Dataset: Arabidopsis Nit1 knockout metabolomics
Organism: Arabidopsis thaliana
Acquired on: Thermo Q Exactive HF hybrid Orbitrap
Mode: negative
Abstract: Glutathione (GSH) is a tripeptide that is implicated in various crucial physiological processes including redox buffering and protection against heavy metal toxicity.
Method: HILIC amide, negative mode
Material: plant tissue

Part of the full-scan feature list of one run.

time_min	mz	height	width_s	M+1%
8.27	255.0545	9.1e5	4	12
8.27	112.9844	7.2e5	5	-
8.27	173.0924	5.6e5	2	-
8.27	308.9922	4.2e5	2	-
8.27	335.0259	4.0e5	4	12
8.27	321.0829	2.5e5	5	-
8.27	129.0183	7.5e5	14	-
8.27	243.0622	5.0e5	3	6
8.27	331.9480	3.5e5	8	15
8.27	131.0339	2.8e5	11	-
8.28	91.0024	1.8e6	4	-
8.28	118.0498	1.4e6	3	-
8.28	129.9746	2.6e5	3	-
8.29	245.1142	2.8e5	2	-
8.29	453.1018	2.3e5	6	-
8.30	160.0606	9.0e5	6	-
8.30	607.1741	2.5e5	2	-
8.30	515.1615	2.4e5	2	-
8.31	546.1680	2.9e5	2	-
8.31	477.1485	2.1e6	3	19
8.31	96.7783	1.8e6	3	-
8.31	133.0077	8.7e5	7	-
8.31	521.1729	6.9e5	3	21
8.31	281.0879	6.6e5	3	-
8.31	85.2769	6.3e5	3	-
8.31	491.1624	5.2e5	3	-
8.31	729.2323	4.4e5	3	-
8.31	75.9144	3.5e5	2	-
8.31	85.2786	3.1e5	3	-
8.31	97.0292	2.7e5	2	-
8.32	507.1569	3.3e6	4	16
8.32	551.1836	3.3e6	4	19
8.32	187.9412	1.8e6	7	-
8.32	133.0170	1.7e6	2	-
8.32	549.1677	1.1e6	4	18
8.32	133.0188	1.1e6	7	-
8.32	241.0118	9.5e5	3	-
8.32	96.7803	9.3e5	2	-
8.32	133.0415	9.2e5	7	-
8.32	101.0259	7.5e5	3	-
8.32	61.9862	7.0e5	3	-
8.32	460.1675	4.1e5	4	-
8.32	101.0280	3.8e5	3	-
8.32	431.1045	3.8e5	3	-
8.32	623.2052	3.6e5	3	-
8.32	133.0232	2.9e5	2	-
8.32	133.0222	2.3e5	4	-
8.33	311.0445	2.3e6	6	10
8.33	533.1365	2.0e6	6	19
8.33	583.1288	1.4e6	2	25
8.33	455.1022	7.9e5	6	-
8.33	133.0076	6.7e5	7	-
8.33	100.9324	5.4e5	6	-
8.33	232.9311	5.1e5	8	-
8.33	663.2004	3.2e5	2	-
8.33	229.9369	2.9e5	9	-
8.33	497.1131	2.5e5	4	-
8.34	502.1780	4.5e5	2	-
8.36	566.1734	3.4e6	3	22
8.36	588.1555	6.5e5	3	21
8.36	192.0694	5.1e5	3	-
8.37	352.0645	5.8e5	3	14
8.38	246.0383	2.3e5	6	-
8.38	359.1198	3.6e6	3	13
8.38	447.1359	9.3e5	3	18
8.38	538.1784	8.6e5	3	25
8.38	349.0909	7.6e5	2	16
8.38	101.0234	5.0e5	3	5
8.38	295.0671	2.8e5	6	8
8.38	560.1603	2.3e5	2	23
8.38	129.9747	2.2e5	5	-
8.39	112.9845	6.7e5	4	-
8.39	505.1416	6.2e5	3	15
8.39	523.1886	4.8e5	3	17
8.39	479.1623	4.2e5	3	19
8.39	427.1071	2.5e5	3	-
8.40	189.0874	1.2e6	3	8
8.41	91.0024	1.8e6	11	3
8.41	145.0608	3.0e5	3	-
8.41	128.0342	2.0e6	7	-
8.42	146.9649	1.6e6	4	-
8.42	217.9915	1.2e6	3	-
8.42	164.0378	5.1e5	3	-
8.42	289.0181	2.5e5	3	-
8.43	203.1033	5.4e5	4	10
8.43	434.0791	2.4e5	3	-
8.44	587.1604	1.3e6	3	16
8.44	237.0615	6.7e5	3	-
8.44	330.0210	4.7e5	2	-
8.44	559.1654	3.9e5	2	-
8.45	513.0758	3.0e5	2	-
8.46	502.1467	1.2e6	3	-
8.46	132.9846	1.0e6	3	-
8.46	152.9947	6.0e5	2	-
8.46	105.0181	4.9e5	3	-
8.46	213.0489	4.9e5	6	-
8.46	147.2187	4.7e5	3	-
8.46	142.9498	4.4e5	3	-
8.46	459.1834	3.0e5	3	-
8.47	135.0288	2.6e6	5	-
8.47	61.2604	2.3e6	2	-
8.47	71.0124	1.6e6	3	-
8.47	133.0416	1.6e6	4	-
8.47	109.0395	1.5e6	3	-
8.47	133.0071	1.3e6	4	-
8.47	61.2614	1.2e6	2	-
8.47	242.0798	9.9e5	4	-
8.47	101.0708	9.8e5	3	-
8.47	125.0345	8.6e5	2	-
8.47	78.9578	7.3e5	2	-
8.47	413.0945	5.8e5	4	-
8.47	171.0054	5.0e5	3	-
8.47	133.0052	4.2e5	4	-
8.47	78.9564	3.6e5	2	-
8.47	513.1462	2.8e5	2	-
8.47	84.0442	2.7e5	2	-
8.47	133.0225	2.4e5	5	-
8.48	149.0860	5.9e5	3	-
8.48	487.1784	5.8e5	5	-
8.48	329.0872	4.0e5	4	-
8.48	173.0083	3.6e5	2	-
8.48	515.1385	2.9e5	4	-
8.48	133.0396	8.3e5	3	-
8.48	208.0572	6.2e5	3	-
8.48	187.0717	3.6e5	3	-
8.50	133.0165	1.9e6	2	-
8.50	230.0391	6.4e5	3	-
8.50	319.0912	5.5e5	5	-
8.50	84.2707	4.1e5	2	-
8.51	241.0118	8.5e5	3	-
8.51	84.2691	8.4e5	3	-
8.51	583.1290	4.6e5	2	-
8.51	91.0024	1.8e6	2	-
8.51	213.0781	3.9e5	4	-
8.52	72.0077	9.5e5	1	-
8.52	417.0670	5.1e5	2	-
8.52	343.0985	4.2e5	4	-
8.52	432.1504	2.4e5	2	-
8.53	421.0981	2.0e6	3	11
8.53	403.0779	1.2e6	3	9
8.53	254.9912	3.0e5	3	-
8.53	343.9950	3.0e5	4	-
8.53	389.0580	2.5e5	2	-
8.54	91.0025	1.7e6	3	-
8.54	72.0078	1.6e6	2	-
8.54	373.0840	1.3e6	3	-
8.54	158.0198	3.4e5	3	-
8.54	74.0234	3.0e6	3	2
8.54	238.0428	1.6e6	3	-
8.54	385.1217	4.0e5	3	-
8.54	176.0435	3.8e5	2	-
8.54	105.0311	2.6e5	3	-
8.54	132.5919	2.5e5	4	-
8.54	144.0294	2.3e5	3	-
8.54	119.0338	2.2e5	5	-
8.54	517.1640	2.1e5	3	-
8.55	135.0287	3.4e6	3	4
8.55	149.0445	2.1e6	3	4
8.55	225.0038	2.0e6	5	11
8.55	89.0231	1.9e6	8	-
8.55	71.0125	1.6e6	13	-
8.55	129.0183	1.5e6	4	-
8.55	87.0075	7.8e5	6	-
8.55	72.9917	7.6e5	6	-
8.55	235.0458	7.2e5	4	-
8.55	254.0154	6.0e5	3	-
8.55	325.0566	6.0e5	3	-
8.55	192.0225	5.8e5	5	17
8.55	244.9633	5.4e5	2	-
8.55	302.0721	5.2e5	3	-
8.55	367.0743	4.9e5	3	-
8.55	272.0866	4.6e5	3	-
8.55	131.0340	4.6e5	2	-
8.55	295.0671	4.5e5	3	-
8.55	376.1097	4.0e5	4	-
8.55	172.0219	3.2e5	4	-
8.55	280.0131	3.2e5	3	-
8.55	249.0616	3.2e5	3	-
8.55	197.9895	3.0e5	2	-
8.55	145.0132	3.0e5	2	-
8.55	202.0352	2.8e5	3	-
8.55	218.0666	2.8e5	5	-
8.55	290.9817	2.7e5	2	-
8.55	400.1112	2.6e5	3	-
8.55	307.0308	2.4e5	4	-
8.55	255.0544	2.4e5	3	-
8.55	275.0409	2.4e5	2	-
8.55	75.0074	2.3e5	8	-
8.55	323.0077	2.1e5	5	-
8.56	146.9649	1.4e6	1	-
8.56	260.0250	9.8e5	4	-
8.56	231.0597	8.7e5	3	-
8.56	174.0400	8.5e5	3	-
8.56	246.0419	5.3e5	3	-
8.56	434.0792	3.7e5	3	-
8.56	133.4363	2.3e5	4	-
8.57	217.9915	6.7e5	2	-
8.57	230.0392	4.3e5	2	-
8.57	189.0122	4.1e5	2	-
8.57	217.0827	2.4e5	3	-
8.57	116.9274	2.2e5	7	-
8.57	218.0302	2.2e5	3	-
8.57	91.0024	1.8e6	4	-
8.58	332.0837	2.5e6	4	9
8.60	95.0238	1.4e6	1	-
8.60	254.9816	5.5e5	4	-
8.60	216.0234	2.8e6	3	-
8.60	263.0999	1.3e6	2	5
8.60	132.9844	1.1e6	9	-
8.60	401.1415	1.1e6	2	-
8.60	301.0557	9.0e5	2	-
8.60	100.9324	8.5e5	4	-
8.60	111.0188	6.6e5	1	-
8.60	303.0948	5.9e5	2	-
8.60	271.9744	5.2e5	2	-
8.60	329.0829	5.2e5	3	-
8.60	199.0330	5.1e5	3	-
8.60	439.1173	4.7e5	2	-
8.60	269.0880	4.7e5	3	-
8.60	70.0285	4.4e5	2	-
8.60	168.9702	3.3e5	3	-
8.60	231.9974	3.1e5	3	-
8.60	299.0974	2.5e5	3	-
8.60	406.1212	2.5e5	2	-
8.60	173.0560	2.3e5	5	-
8.60	132.9999	2.1e5	4	-
8.61	95.0238	2.7e6	2	-
8.61	404.1048	2.7e6	2	14
8.61	473.1627	2.0e6	2	20
8.61	116.0341	9.0e5	3	-
8.61	190.0351	7.4e5	3	-
8.61	194.0412	6.2e5	3	-
8.61	206.0487	5.2e5	3	-
8.61	98.0235	5.1e5	4	-
8.61	186.0513	5.1e5	3	-
8.61	532.1526	3.1e5	2	-
8.61	189.0041	2.2e5	4	-
8.61	387.1147	2.1e5	3	-
8.62	133.0190	1.1e6	11	-
8.63	300.0816	9.7e5	2	-
8.63	187.0718	3.6e6	3	-
8.63	231.0232	1.4e6	2	-
8.63	101.0232	8.1e5	30	-
8.63	308.9922	5.7e5	4	-
8.63	132.0291	4.2e5	4	-
8.63	320.0923	3.7e5	3	-
8.63	367.0342	3.2e5	3	-
8.64	337.0633	1.1e6	6	-
8.64	383.1148	1.1e6	3	-
8.64	96.9684	8.3e5	4	-
8.64	598.0948	7.0e5	2	-
8.64	353.0370	5.9e5	8	-
8.64	304.0133	3.9e5	2	-
8.64	318.0998	3.7e5	1	-
8.64	290.9814	3.7e5	1	-
8.64	250.0755	3.7e5	2	-
8.64	292.0676	2.5e5	3	-
8.64	168.0269	2.2e5	2	-
8.64	275.0411	2.2e5	4	-
8.66	133.0423	6.9e5	4	-
8.66	151.0761	4.5e5	4	-
8.66	131.0343	3.0e5	6	-
8.66	293.0993	2.1e5	4	-
8.67	331.0554	1.2e6	5	-
8.67	148.0572	4.6e5	5	-
8.68	147.0418	2.4e6	3	-
8.68	132.9864	7.0e5	2	-
8.68	148.2257	6.5e5	6	-
8.68	148.2239	7.3e5	4	-
8.68	143.9123	7.0e5	3	-
8.68	183.9701	5.4e5	8	-
8.68	150.0670	5.3e5	6	-
8.68	105.0736	4.1e5	4	-
8.69	133.0164	2.2e6	2	-
8.69	129.0182	2.2e6	5	-
8.69	103.0582	1.2e6	5	-
8.69	145.5608	8.2e5	4	-
8.69	146.5311	7.7e5	4	-
8.69	283.0495	6.6e5	4	-
8.69	245.9711	6.0e5	6	-
8.69	367.0520	3.6e5	5	-
8.69	214.0329	3.4e5	2	-
8.69	326.0601	3.2e5	5	-
8.69	201.9808	3.0e5	3	-
8.69	130.0383	2.8e5	4	-
8.69	419.0470	2.6e5	2	-
8.70	219.0983	6.3e5	2	-
8.70	168.9899	5.8e5	6	-
8.70	99.0075	4.7e5	4	-
8.70	85.0282	3.2e5	6	-
8.71	321.1417	1.7e6	3	12
8.71	133.0206	3.7e5	6	-
8.71	232.9313	3.5e5	5	-
8.71	143.9138	3.2e5	3	-
8.71	359.0976	3.1e5	2	-
8.71	343.1236	1.8e6	2	-
8.71	516.2051	1.5e6	2	19
8.71	87.0075	1.2e6	5	-
8.71	371.1659	1.2e6	2	-
8.71	221.0663	1.1e6	5	-
8.71	242.0516	1.1e6	4	-
8.71	133.0078	9.1e5	5	-
8.71	166.0430	7.7e5	5	-
8.71	365.1056	6.8e5	2	-
8.71	233.0301	6.7e5	4	-
8.71	235.0458	6.4e5	4	-
8.71	278.9816	6.0e5	2	-
8.71	88.9867	5.3e5	4	-
8.71	100.9324	5.1e5	6	-
8.71	132.0290	5.0e5	4	-
8.71	161.0447	4.8e5	5	-
8.71	117.0181	4.0e5	5	-
8.71	219.0507	3.6e5	4	-
8.71	339.0721	3.0e5	3	-
8.71	119.0338	2.7e5	2	-
8.71	223.0244	2.5e5	3	-
8.71	175.0845	2.5e5	2	-
8.71	272.0655	2.5e5	2	-
8.72	146.0786	1.8e6	2	-
8.72	207.0505	1.8e6	6	-
8.72	158.0450	1.6e6	4	-
8.72	325.0567	1.5e6	4	-
8.72	209.0298	1.0e6	5	-
8.72	96.0442	1.0e6	4	-
8.72	202.0352	1.0e6	5	-
8.72	221.0299	8.4e5	5	-
8.72	248.0775	8.1e5	3	-
8.72	210.0697	7.2e5	3	-
8.72	111.0075	7.2e5	4	-
8.72	278.0518	6.9e5	3	-
8.72	209.0451	6.7e5	3	-
8.72	286.1046	6.0e5	2	-
8.72	215.0323	5.9e5	3	-
8.72	295.0671	5.1e5	2	-
8.72	163.0239	5.1e5	4	-
8.72	105.0181	5.0e5	5	-
8.72	286.9740	4.8e5	5	-
8.72	193.0347	4.7e5	5	-
8.72	218.0666	4.6e5	4	-
8.72	275.0411	4.4e5	3	-
8.72	265.0566	4.2e5	4	-
8.72	234.0254	4.1e5	4	-
8.72	217.0826	3.8e5	2	-
8.72	514.1681	3.7e5	3	-
8.72	261.0730	2.8e5	2	-
8.72	259.0660	2.7e5	2	-
8.72	200.0559	2.6e5	4	-
8.72	142.0136	2.5e5	6	-
8.72	249.0615	2.2e5	4	-
8.72	103.0025	2.2e5	11	-
8.72	168.0270	2.2e5	6	-
8.73	488.1626	2.1e6	4	21
8.73	133.0076	6.7e5	6	-
8.73	389.1447	8.4e5	3	-
8.73	145.0133	3.0e5	7	-
8.73	108.0113	2.3e5	4	-
8.74	556.1653	1.9e6	3	18
8.74	383.0839	4.6e5	3	-
8.74	150.0221	3.8e5	3	-
8.75	231.0232	9.9e5	7	-
8.75	251.0408	9.5e5	5	10
8.75	299.0263	9.0e5	3	-
8.75	477.1131	8.5e5	3	17
8.75	182.9962	8.3e5	5	-
8.75	133.0084	5.3e5	3	-
8.75	429.1046	4.0e5	2	-
8.75	604.1738	3.7e5	4	-
8.75	451.0867	3.2e5	2	-
8.75	194.0122	2.9e5	3	-
8.75	321.0634	2.1e5	3	-
8.75	499.0952	2.0e5	2	-
8.76	112.9845	5.1e5	4	-
8.76	188.0558	5.0e5	8	-
8.76	525.1214	2.1e5	4	-
8.78	219.0983	2.7e5	3	-
8.79	227.9365	2.2e5	4	-
8.79	248.9218	2.2e5	4	-
8.79	267.0723	1.6e6	3	11
8.79	133.0418	4.2e5	3	10
8.79	347.0347	3.6e5	6	11
8.79	132.9864	2.8e5	3	-
8.80	254.0154	3.9e5	6	-
8.80	382.1106	2.1e5	3	-
8.81	332.0837	2.3e6	3	10
8.81	112.9844	6.5e5	6	-
8.81	370.1105	6.5e5	3	12
8.82	149.0445	3.0e6	3	5
8.82	163.0603	1.4e6	3	6
8.82	131.0451	1.2e6	4	-
8.82	341.1090	5.1e5	4	12
8.82	269.0880	3.8e5	3	-
8.82	196.0093	3.1e5	4	-
8.82	256.1095	2.6e5	3	21
8.83	105.0181	2.7e5	3	-
8.83	129.9747	2.2e5	9	-
8.83	480.0933	6.1e5	3	18
8.84	112.9845	7.0e5	9	-
8.84	104.0341	6.6e5	6	-
8.84	448.2237	3.2e5	4	-
8.84	228.0358	3.1e5	3	-
